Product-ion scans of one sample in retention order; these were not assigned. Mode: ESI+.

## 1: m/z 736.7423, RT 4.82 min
mz,intensity
132.102,206
200.139,737
227.106,276
228.134,632
229.118,187
229.153,238
245.114,300
326.175,200
342.184,211
344.182,999
345.185,292
405.214,195
456.265,236
474.745,509
475.243,249
517.315,180
583.324,386
584.324,203

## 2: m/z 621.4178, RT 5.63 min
mz,intensity
89.056,96
131.001,110
136.077,102
215.112,103
293.948,103
296.014,168
312.947,102
337.022,96
349.161,102
368.031,98
400.154,100
403.873,95
454.278,107
458.878,96
477.259,93
505.118,110
540.240,100
621.418,999

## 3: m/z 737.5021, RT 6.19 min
mz,intensity
162.047,114
213.125,114
230.112,127
293.149,129
375.918,183
402.166,114
437.189,439
437.248,167
438.198,167
438.271,138
489.168,152
523.108,138
553.285,132
581.605,156
615.333,125
648.016,129
656.877,127
737.502,999

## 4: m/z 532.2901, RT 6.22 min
mz,intensity
100.071,82
119.084,109
138.128,95
155.083,79
164.986,89
178.921,82
181.103,81
183.161,88
225.050,85
239.060,76
264.951,86
340.682,102
347.193,75
424.297,85
437.195,999
438.197,459
439.199,283
455.241,89

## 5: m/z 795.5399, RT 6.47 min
mz,intensity
169.055,193
176.140,130
211.064,133
229.054,100
341.188,135
437.193,102
509.291,114
511.829,102
567.008,137
569.884,105
575.026,107
580.919,161
581.240,105
586.264,154
618.991,137
647.003,105
686.888,112
795.539,999

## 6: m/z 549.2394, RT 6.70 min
mz,intensity
107.030,153
112.976,127
133.086,146
201.119,163
231.093,140
233.161,129
356.976,129
371.159,131
380.895,138
391.017,125
419.187,178
422.161,129
437.268,125
457.193,199
458.185,193
475.201,999
476.207,252
493.214,208

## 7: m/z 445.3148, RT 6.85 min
mz,intensity
130.997,149
136.932,142
151.963,125
173.077,132
179.113,132
182.940,120
190.958,123
206.963,168
215.127,116
239.180,128
254.092,156
266.958,139
291.124,146
305.082,158
369.685,116
437.194,201
443.334,149
445.311,999

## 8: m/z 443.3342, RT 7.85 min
mz,intensity
66.062,70
98.974,82
102.017,65
102.095,72
103.100,84
119.087,76
124.078,81
124.118,100
128.959,74
208.133,69
239.158,90
283.268,256
284.266,77
286.111,72
341.326,84
423.375,92
440.449,89
443.333,999

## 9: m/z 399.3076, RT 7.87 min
mz,intensity
95.081,90
115.044,182
118.961,154
140.147,185
156.090,154
172.025,137
176.069,129
187.039,129
211.061,134
227.082,123
283.084,106
296.305,179
309.067,126
340.319,148
355.217,109
379.326,112
396.355,199
399.306,999

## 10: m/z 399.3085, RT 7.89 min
mz,intensity
134.022,78
146.107,111
147.118,61
164.937,106
184.930,78
184.976,80
193.792,111
205.037,66
217.193,87
226.215,39
232.189,75
283.261,101
286.099,49
296.878,41
303.335,119
357.138,73
396.778,43
399.309,999

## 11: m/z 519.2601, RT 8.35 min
mz,intensity
109.101,110
147.017,127
149.027,135
165.060,114
186.995,106
209.076,119
226.945,112
244.131,150
247.172,104
329.045,106
392.982,104
416.321,110
419.230,102
436.272,144
461.357,102
500.182,119
517.336,131
519.265,999

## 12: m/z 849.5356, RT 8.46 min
mz,intensity
87.046,93
216.160,107
232.109,110
284.114,95
310.970,95
316.202,98
403.035,95
482.970,82
497.274,87
519.260,999
520.264,420
521.258,105
554.247,93
577.503,82
756.978,107
769.572,90
797.027,83
814.526,87

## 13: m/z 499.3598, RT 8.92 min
mz,intensity
95.087,93
132.965,71
146.181,88
164.927,85
184.888,77
226.107,66
231.801,75
242.846,77
292.234,77
340.909,72
358.160,85
390.086,67
439.307,83
460.443,69
496.330,106
496.829,90
497.286,69
499.360,999

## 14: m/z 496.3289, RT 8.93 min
mz,intensity
116.067,331
124.941,255
135.115,303
146.910,322
166.090,624
167.029,269
175.105,269
184.888,451
198.861,298
200.184,307
283.262,999
328.991,279
359.220,250
405.129,279
405.325,279
481.277,283
493.552,245
496.333,293

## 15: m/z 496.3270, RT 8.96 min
mz,intensity
149.055,411
164.904,314
210.054,468
224.912,268
235.108,325
283.263,405
284.275,303
299.200,263
302.956,377
328.716,263
368.161,268
441.794,263
451.245,268
475.381,268
494.324,360
494.559,274
494.589,268
496.334,999

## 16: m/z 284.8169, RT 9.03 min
mz,intensity
50.025,147
106.085,152
132.045,159
141.079,114
157.088,88
161.047,131
175.070,309
186.055,999
188.079,97
192.878,114
200.072,107
202.087,121
204.102,109
209.168,88
210.885,152
213.904,81
246.900,112
272.193,95

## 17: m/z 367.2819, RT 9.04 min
mz,intensity
138.959,142
141.161,247
164.052,327
166.144,389
183.182,413
184.889,290
185.135,321
211.142,216
249.082,191
258.107,358
302.207,419
309.291,308
324.325,999
325.148,173
325.338,401
365.356,148
367.278,395

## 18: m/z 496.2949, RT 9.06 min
mz,intensity
135.080,133
142.155,85
176.069,119
177.094,119
197.077,103
235.096,93
278.845,107
289.917,125
298.201,85
302.213,109
305.811,115
359.301,113
361.305,101
364.171,113
441.222,103
494.369,115
494.563,87
496.297,999

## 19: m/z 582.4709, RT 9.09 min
mz,intensity
95.087,143
102.095,129
123.119,164
181.815,161
223.184,171
247.165,131
255.234,155
263.154,134
280.161,127
311.293,330
311.939,175
352.349,145
368.352,999
369.357,381
373.140,134
455.130,143
559.370,155
582.466,395

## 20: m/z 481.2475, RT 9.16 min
mz,intensity
86.106,188
88.076,211
121.106,163
159.079,140
175.033,140
177.056,180
225.097,148
226.211,126
227.127,163
306.997,123
313.137,163
371.150,123
401.659,180
420.961,143
425.183,280
433.253,140
465.271,134
481.246,999

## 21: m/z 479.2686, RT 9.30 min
mz,intensity
102.900,124
121.034,88
137.091,98
163.109,88
167.124,114
182.897,90
184.892,234
209.081,150
220.082,122
348.390,128
356.754,102
370.231,100
385.194,112
403.250,96
464.393,96
476.296,108
477.306,96
479.268,999

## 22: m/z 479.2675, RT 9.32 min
mz,intensity
149.150,123
189.053,57
208.889,79
242.849,66
254.044,99
255.078,100
269.180,57
301.115,72
383.892,92
399.149,59
403.222,66
406.286,110
439.061,59
466.009,66
476.295,72
477.347,59
477.446,69
479.268,999

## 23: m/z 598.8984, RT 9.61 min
mz,intensity
89.061,343
115.078,164
123.116,161
144.074,310
166.091,194
193.808,166
236.207,161
254.142,169
289.156,161
371.180,275
377.214,154
434.392,159
496.262,156
537.288,156
596.289,999
596.612,161
597.292,522
598.900,845

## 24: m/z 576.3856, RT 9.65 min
mz,intensity
135.092,109
141.173,109
144.075,109
149.024,143
166.092,274
179.139,127
254.146,126
290.046,119
358.270,115
400.191,164
487.345,124
517.911,119
537.313,825
538.309,541
539.333,145
567.298,169
574.473,145
576.387,999

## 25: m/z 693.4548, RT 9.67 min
mz,intensity
85.100,101
138.128,95
148.048,92
166.165,89
190.110,95
211.097,101
225.074,105
230.942,92
291.205,93
296.699,92
314.162,113
385.182,96
437.220,157
505.350,126
635.310,117
690.459,95
691.453,145
693.455,999

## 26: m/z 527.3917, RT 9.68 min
mz,intensity
96.922,163
99.112,150
147.079,129
217.038,106
242.844,192
245.132,123
259.142,119
266.198,154
268.304,144
275.096,140
342.121,138
370.407,108
400.318,104
479.434,125
497.136,129
524.601,111
525.322,144
527.390,999

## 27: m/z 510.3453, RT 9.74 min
mz,intensity
117.089,105
133.087,173
135.110,104
144.077,128
167.111,91
210.129,125
216.926,115
239.146,100
283.188,94
283.253,95
371.161,97
464.376,94
470.388,102
493.464,92
493.522,97
507.327,132
507.360,158
510.342,999

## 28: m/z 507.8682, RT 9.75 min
mz,intensity
106.068,365
139.041,397
165.087,352
166.088,378
185.116,403
188.100,487
251.125,352
279.223,391
282.284,359
295.867,384
333.187,506
339.171,493
377.219,429
464.311,410
490.373,378
505.339,999
505.389,378
506.333,583

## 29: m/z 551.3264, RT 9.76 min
mz,intensity
165.141,42
166.090,97
188.930,40
189.094,44
190.124,41
206.788,42
236.121,60
240.948,45
246.284,42
325.223,49
329.146,40
465.203,40
473.381,43
505.182,57
506.120,39
543.545,42
549.356,43
551.327,999

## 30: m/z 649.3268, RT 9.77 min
mz,intensity
87.048,70
157.125,78
167.073,64
184.886,67
190.903,64
276.162,65
284.145,71
318.387,78
355.153,73
481.263,81
483.390,68
492.334,117
587.391,75
632.413,70
644.066,74
646.427,221
647.435,187
649.324,999

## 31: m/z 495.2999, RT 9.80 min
mz,intensity
90.984,105
97.102,106
119.087,85
166.088,81
176.063,83
185.893,76
203.026,78
221.145,73
233.077,71
245.110,76
307.102,92
339.325,65
341.809,69
365.298,79
371.173,75
437.476,69
493.548,131
495.299,999

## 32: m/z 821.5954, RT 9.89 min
mz,intensity
117.095,74
117.113,74
133.087,109
159.107,76
177.112,69
206.134,92
233.991,64
302.151,73
309.136,106
344.781,64
350.195,77
381.201,70
404.301,69
490.271,76
712.008,76
742.798,77
817.718,65
821.594,999

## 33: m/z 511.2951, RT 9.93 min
mz,intensity
110.073,111
123.872,124
133.087,109
163.114,142
176.061,134
184.889,118
231.250,126
242.162,136
256.098,136
256.261,172
283.269,213
361.278,122
363.371,113
376.381,120
421.419,162
482.407,111
508.516,134
511.294,999

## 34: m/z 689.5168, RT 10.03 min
mz,intensity
87.048,147
131.033,149
149.099,138
190.914,116
191.191,149
199.128,145
216.918,140
247.838,123
375.283,116
393.723,132
396.173,145
434.927,163
498.338,125
523.360,118
551.499,183
686.440,190
687.406,147
689.519,999

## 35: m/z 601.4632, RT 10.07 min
mz,intensity
149.021,46
176.063,40
200.955,50
244.845,63
295.190,39
409.936,45
413.271,40
439.427,41
457.257,52
461.381,42
494.231,45
502.940,40
512.436,48
558.481,40
583.533,43
598.889,40
599.555,48
601.464,999

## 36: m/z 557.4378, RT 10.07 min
mz,intensity
87.044,63
107.968,58
131.071,65
181.954,68
219.004,58
278.795,68
285.816,62
310.087,75
311.121,65
338.289,65
363.859,58
371.203,59
431.238,111
481.756,68
513.351,83
515.330,94
517.362,72
557.436,999

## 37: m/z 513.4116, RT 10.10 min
mz,intensity
107.964,71
125.130,75
133.100,64
251.982,74
257.251,75
283.260,94
318.795,60
333.207,67
345.152,63
371.153,65
383.159,67
384.398,75
401.220,114
443.265,60
455.448,65
457.289,119
511.343,75
513.410,999

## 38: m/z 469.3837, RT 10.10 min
mz,intensity
149.135,136
177.112,121
184.891,114
196.054,146
200.859,114
209.078,163
242.205,124
254.253,156
284.806,148
284.848,136
309.321,141
381.795,143
389.254,141
396.290,141
402.200,131
425.350,131
467.357,151
469.386,999

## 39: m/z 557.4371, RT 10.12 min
mz,intensity
85.096,51
115.074,55
176.061,63
190.906,73
226.217,51
237.198,53
242.286,57
275.261,59
277.151,73
330.117,54
363.424,57
413.042,54
495.338,53
513.423,59
536.372,54
555.413,72
555.554,59
557.438,999

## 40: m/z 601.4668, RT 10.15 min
mz,intensity
50.080,121
118.085,186
142.938,125
231.172,127
264.059,121
271.238,125
273.174,102
300.977,104
324.306,129
330.193,141
366.965,110
417.433,104
419.250,129
457.258,104
531.402,106
531.443,112
599.240,112
601.467,999

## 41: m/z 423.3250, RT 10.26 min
mz,intensity
123.114,105
150.030,88
156.134,83
180.068,94
184.895,75
184.929,102
205.085,80
245.847,97
247.233,88
258.135,78
349.206,75
368.840,73
385.185,72
391.267,83
407.294,174
408.355,73
421.218,67
423.322,999

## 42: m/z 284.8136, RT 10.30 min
mz,intensity
128.048,115
134.102,126
146.062,236
147.069,102
175.063,177
176.078,144
184.072,113
185.086,135
186.055,999
187.056,188
188.069,254
189.078,113
197.107,110
200.068,86
209.133,80
212.887,93
214.088,221
238.884,133

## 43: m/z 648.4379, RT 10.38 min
mz,intensity
129.065,180
130.160,244
132.103,128
318.997,139
347.707,128
363.172,999
364.179,385
419.232,459
421.304,149
437.002,130
445.714,132
459.266,170
475.296,316
476.297,290
511.375,128
611.388,132
645.363,136
646.507,128

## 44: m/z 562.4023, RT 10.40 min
mz,intensity
184.884,125
225.868,94
251.046,99
282.279,999
307.109,320
309.325,298
310.310,446
327.336,183
363.171,751
364.176,174
419.236,425
420.236,276
475.290,126
476.303,145
515.321,184
559.375,115
559.520,152
560.384,135

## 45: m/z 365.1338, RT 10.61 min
mz,intensity
107.085,999
128.064,549
161.940,380
162.047,971
177.064,661
183.182,605
183.201,647
184.165,844
184.889,563
213.131,633
226.959,577
297.271,872
305.151,464
306.305,324
309.126,422
335.760,520
349.321,422
363.162,760

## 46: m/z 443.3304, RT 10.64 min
mz,intensity
87.042,454
107.967,999
132.981,434
176.063,736
189.045,535
242.849,676
269.882,444
275.954,464
276.099,727
277.972,585
283.086,535
344.142,424
355.149,585
380.394,666
399.234,555
441.208,959
441.276,747
441.307,757

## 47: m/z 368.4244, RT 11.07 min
mz,intensity
50.922,67
123.119,80
130.161,90
176.893,55
184.076,51
185.893,80
199.125,77
202.245,88
232.091,67
297.813,90
312.323,62
323.158,56
324.326,123
325.326,54
342.283,60
348.186,53
349.322,62
368.425,999

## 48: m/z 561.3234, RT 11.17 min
mz,intensity
117.039,141
158.962,139
162.046,127
190.966,110
195.175,122
282.283,158
299.324,127
336.960,129
342.861,129
455.012,132
459.400,182
473.265,146
475.884,127
515.310,158
558.369,139
559.379,448
559.508,417
561.324,999

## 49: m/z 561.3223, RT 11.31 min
mz,intensity
90.979,180
123.088,190
158.966,391
176.065,141
184.889,227
189.072,162
218.930,266
240.981,151
282.272,141
310.317,141
314.115,146
354.354,167
499.282,146
515.325,287
558.437,222
559.385,550
559.510,701
561.320,999

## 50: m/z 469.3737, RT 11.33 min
mz,intensity
90.976,620
159.086,517
174.998,597
176.065,574
177.066,574
184.888,609
198.121,551
200.951,528
227.024,678
249.001,746
277.129,563
332.927,551
345.229,643
379.268,563
428.353,678
466.362,586
467.212,551
467.264,999

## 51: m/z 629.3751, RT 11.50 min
mz,intensity
62.976,128
90.979,182
120.007,124
158.963,193
162.054,117
226.949,97
301.168,117
338.057,137
384.368,104
454.970,117
534.979,104
553.337,124
562.460,126
582.575,102
584.981,117
619.424,124
627.494,104
629.375,999

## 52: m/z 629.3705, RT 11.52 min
mz,intensity
90.973,72
158.963,115
165.031,74
175.036,72
216.104,67
226.951,104
286.047,96
298.026,71
347.021,74
363.169,63
369.783,68
407.324,68
447.393,71
464.199,82
558.439,63
626.636,63
627.370,65
629.374,999

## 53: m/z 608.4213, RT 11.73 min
mz,intensity
100.085,103
124.116,117
139.090,100
163.094,112
238.121,112
267.205,88
268.963,88
283.161,91
367.011,88
367.217,88
378.073,89
455.021,114
466.251,114
467.204,86
563.215,91
605.374,160
606.284,100
608.424,999

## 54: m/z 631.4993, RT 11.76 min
mz,intensity
157.100,242
161.021,226
163.005,204
226.949,239
291.229,331
323.044,226
362.198,216
385.316,226
418.248,293
448.893,197
474.314,703
475.318,706
530.376,999
561.334,286
586.438,891
587.441,550
628.755,200
631.505,204

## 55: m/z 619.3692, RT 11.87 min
mz,intensity
80.948,155
96.920,108
168.917,104
217.060,102
224.939,117
238.899,108
242.279,147
285.986,123
288.962,106
301.209,108
313.196,117
370.977,115
376.268,125
383.015,132
575.373,138
595.405,121
617.477,106
619.365,999

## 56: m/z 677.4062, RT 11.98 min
mz,intensity
88.981,140
106.952,155
128.950,142
162.049,142
176.068,145
186.126,157
215.149,162
254.960,128
284.821,130
287.158,130
323.021,130
356.720,165
368.786,137
388.869,135
472.805,128
511.249,152
664.708,140
677.411,999

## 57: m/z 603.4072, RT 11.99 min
mz,intensity
82.944,176
90.976,154
140.074,165
155.078,141
156.945,154
161.013,154
166.087,198
177.069,171
197.227,206
299.121,146
337.949,171
371.161,171
385.178,154
399.780,176
458.278,176
492.117,184
600.865,168
603.405,999

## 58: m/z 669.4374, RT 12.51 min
mz,intensity
158.959,78
176.061,106
203.128,113
218.927,91
226.953,133
312.051,83
363.924,100
405.357,98
413.894,83
423.940,84
485.687,86
501.787,78
502.977,83
535.989,100
664.146,105
665.027,84
667.467,80
669.444,999

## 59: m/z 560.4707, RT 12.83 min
mz,intensity
105.000,835
218.948,629
335.058,547
357.179,465
399.221,602
429.266,616
457.280,575
474.277,602
504.485,452
513.369,479
515.332,903
516.322,629
536.367,999
545.285,903
557.355,725
557.453,657
558.369,848
558.451,753

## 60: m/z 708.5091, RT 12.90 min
mz,intensity
190.117,138
352.911,123
414.176,127
439.951,121
440.206,113
495.263,405
496.312,115
541.011,117
551.325,890
552.277,121
552.328,384
553.338,171
607.390,999
608.391,259
663.453,995
664.450,350
705.506,125
706.156,121

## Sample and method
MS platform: maXis
Study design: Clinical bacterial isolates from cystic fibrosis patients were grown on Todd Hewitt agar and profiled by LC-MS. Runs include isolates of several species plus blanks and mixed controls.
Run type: blank
Study: CF Strains Todd Hewitt Agar
